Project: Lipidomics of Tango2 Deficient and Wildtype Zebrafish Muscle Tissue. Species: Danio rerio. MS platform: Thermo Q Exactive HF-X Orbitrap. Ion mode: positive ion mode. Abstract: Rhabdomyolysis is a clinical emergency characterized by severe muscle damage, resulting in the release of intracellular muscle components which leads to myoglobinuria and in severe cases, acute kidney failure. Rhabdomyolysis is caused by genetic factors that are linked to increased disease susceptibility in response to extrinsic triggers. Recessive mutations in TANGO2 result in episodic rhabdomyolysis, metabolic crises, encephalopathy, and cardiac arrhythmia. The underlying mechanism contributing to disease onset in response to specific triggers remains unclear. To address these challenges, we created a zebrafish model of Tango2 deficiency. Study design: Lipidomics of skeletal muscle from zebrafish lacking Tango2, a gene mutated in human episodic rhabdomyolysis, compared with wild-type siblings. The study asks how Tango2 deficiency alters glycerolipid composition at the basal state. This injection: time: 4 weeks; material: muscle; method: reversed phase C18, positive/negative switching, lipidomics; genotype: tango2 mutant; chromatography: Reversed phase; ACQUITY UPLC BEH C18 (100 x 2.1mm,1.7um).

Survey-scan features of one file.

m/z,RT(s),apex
943.680,774,2.7e7
712.681,774,1.9e7
874.747,774,1.8e7
694.672,774,1.5e7
959.654,774,1.3e7
701.619,774,9.6e6
407.316,774,7.6e6
950.725,774,7.3e6
761.649,774,4.5e6
817.716,776,7.6e7
813.569,776,7.0e7
565.425,776,4.8e7
867.648,776,4.4e7
650.645,776,4.3e7
642.618,776,3.4e7
643.472,776,3.3e7
850.748,776,1.8e7
924.773,776,1.5e7
971.712,776,1.5e7
819.714,776,1.3e7
555.441,776,1.3e7
905.761,776,1.1e7
660.630,776,6.7e6
587.504,776,6.1e6
772.647,776,6.1e6
1203.337,776,5.9e6
368.425,776,5.8e6
1004.958,776,3.8e6
581.457,777,4.8e7
946.725,777,4.8e7
860.683,777,2.8e7
591.441,777,2.7e7
900.765,777,1.7e7
881.664,777,1.3e7
278.284,777,1.3e7
614.487,777,1.2e7
993.695,777,1.0e7
893.763,777,7.1e6
951.783,777,7.0e6
676.660,777,6.8e6
883.678,777,4.9e6
981.774,777,4.4e6
337.274,777,4.3e6
654.639,777,4.2e6
816.649,777,4.2e6
849.734,777,3.9e6
769.634,777,3.8e6
668.656,778,5.1e7
517.425,778,4.8e7
795.650,778,3.4e7
624.630,778,2.4e7
606.618,778,2.0e7
927.728,778,1.7e7
817.630,778,1.2e7
677.608,778,8.9e6
663.647,778,8.7e6
870.733,778,7.0e6
833.599,778,5.8e6
279.093,778,3.6e6
698.666,780,3.4e7
680.655,780,1.3e7
883.735,780,9.2e6
646.647,780,8.6e6
843.708,780,7.0e6
637.483,780,6.6e6
976.741,780,5.6e6
935.654,781,5.7e7
938.781,781,3.8e7
559.473,781,3.4e7
786.663,781,3.2e7
881.760,781,2.8e7
949.787,781,2.3e7
959.793,781,2.2e7
970.751,781,2.2e7
985.809,781,2.0e7
923.772,781,1.8e7
808.703,781,1.8e7
1443.933,781,1.5e7
983.875,781,1.4e7
807.650,781,1.4e7
955.749,781,1.2e7
957.777,781,1.2e7
956.764,781,1.1e7
1493.949,781,1.1e7
943.800,781,1.0e7
834.719,781,9.7e6
529.425,781,9.5e6
875.753,781,9.2e6
760.645,781,9.0e6
941.785,781,8.7e6
1460.961,781,6.7e6
702.623,781,4.7e6
932.733,781,3.7e6
264.269,782,5.0e7
636.629,782,3.0e7
600.608,782,2.6e7
895.738,782,2.3e7
969.811,782,1.2e7
855.648,782,1.1e7
558.460,782,1.1e7
